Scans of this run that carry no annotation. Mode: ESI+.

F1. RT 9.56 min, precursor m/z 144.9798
strong (>30%): 121.9648 144.9812
medium (5-30%): 104.0434 131.9596
weak (<5%): 101.0665 103.0776 121.8763

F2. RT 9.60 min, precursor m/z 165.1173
strong (>30%): 124.0879
medium (5-30%): 80.9446 123.0901 125.0841 147.1443 148.0528

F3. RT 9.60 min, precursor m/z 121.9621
strong (>30%): 121.9655
medium (5-30%): 78.9112

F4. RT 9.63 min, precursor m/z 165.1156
strong (>30%): 121.0732 124.0861
medium (5-30%): 122.0694 148.0906

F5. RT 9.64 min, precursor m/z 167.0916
strong (>30%): 124.0876 151.0117
medium (5-30%): 125.0862

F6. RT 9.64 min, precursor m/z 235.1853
strong (>30%): 105.0017 149.0120 190.0207 191.0136

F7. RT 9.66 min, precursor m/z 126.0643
strong (>30%): 126.0661
medium (5-30%): 124.0863

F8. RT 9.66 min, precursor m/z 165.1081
strong (>30%): 124.0892
medium (5-30%): 148.0810

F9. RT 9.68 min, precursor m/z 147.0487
strong (>30%): 123.9637
medium (5-30%): 104.0444 122.9669 124.9685 147.0507

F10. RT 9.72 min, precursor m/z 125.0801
strong (>30%): 125.0829
medium (5-30%): 116.9744

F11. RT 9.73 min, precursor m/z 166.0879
strong (>30%): 124.0856 149.0920
medium (5-30%): 85.0408

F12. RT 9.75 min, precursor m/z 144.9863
strong (>30%): 104.0455 121.9647
medium (5-30%): 103.0445 103.9561 118.9708

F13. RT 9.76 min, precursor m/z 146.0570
strong (>30%): 121.9647 123.9631
medium (5-30%): 103.9549 104.0425 105.9524 122.9696 130.0267 131.9625 146.0546

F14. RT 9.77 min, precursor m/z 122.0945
strong (>30%): 105.0689 122.0953

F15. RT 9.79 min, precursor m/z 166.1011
strong (>30%): 166.0976
medium (5-30%): 124.0869 125.0690

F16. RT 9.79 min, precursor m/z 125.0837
strong (>30%): 125.0855
medium (5-30%): 84.0817

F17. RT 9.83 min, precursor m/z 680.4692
strong (>30%): 327.0728 383.1395 439.2083 495.2621 496.2693 551.3305 607.3792 607.4054 608.3992 663.4524 664.4590
medium (5-30%): 553.3182 609.3970 665.4579

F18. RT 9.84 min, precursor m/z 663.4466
strong (>30%): 439.1968 495.2626 551.3216 607.3871 663.4496
medium (5-30%): 251.0456 327.0788 383.1451 384.1562 440.2254 496.2671 552.3215 552.3701 608.3842

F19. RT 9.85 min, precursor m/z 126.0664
strong (>30%): 125.0848 126.0644
medium (5-30%): 125.0357 125.0672 126.0899

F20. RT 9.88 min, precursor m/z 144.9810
strong (>30%): 121.9655 144.9799
medium (5-30%): 102.0732 103.0517 131.9606
weak (<5%): 135.9622

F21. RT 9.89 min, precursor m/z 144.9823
strong (>30%): 121.9669 144.9811
medium (5-30%): 102.0711 104.0492 131.9606

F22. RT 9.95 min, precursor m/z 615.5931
strong (>30%): 615.5850
medium (5-30%): 169.0311 196.8636 207.1268 235.1789 284.1140 359.1812 365.9989 368.1351 396.0280 574.9960 599.8466 613.3848
weak (<5%): 381.2941

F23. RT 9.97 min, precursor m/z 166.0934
strong (>30%): 80.9465 120.0801 124.0825 125.0925 148.0865
medium (5-30%): 142.0548

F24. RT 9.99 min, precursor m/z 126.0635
strong (>30%): 125.0861 126.0681 126.0932

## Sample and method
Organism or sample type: Homo sapiens
Instrument: maXis
Preparation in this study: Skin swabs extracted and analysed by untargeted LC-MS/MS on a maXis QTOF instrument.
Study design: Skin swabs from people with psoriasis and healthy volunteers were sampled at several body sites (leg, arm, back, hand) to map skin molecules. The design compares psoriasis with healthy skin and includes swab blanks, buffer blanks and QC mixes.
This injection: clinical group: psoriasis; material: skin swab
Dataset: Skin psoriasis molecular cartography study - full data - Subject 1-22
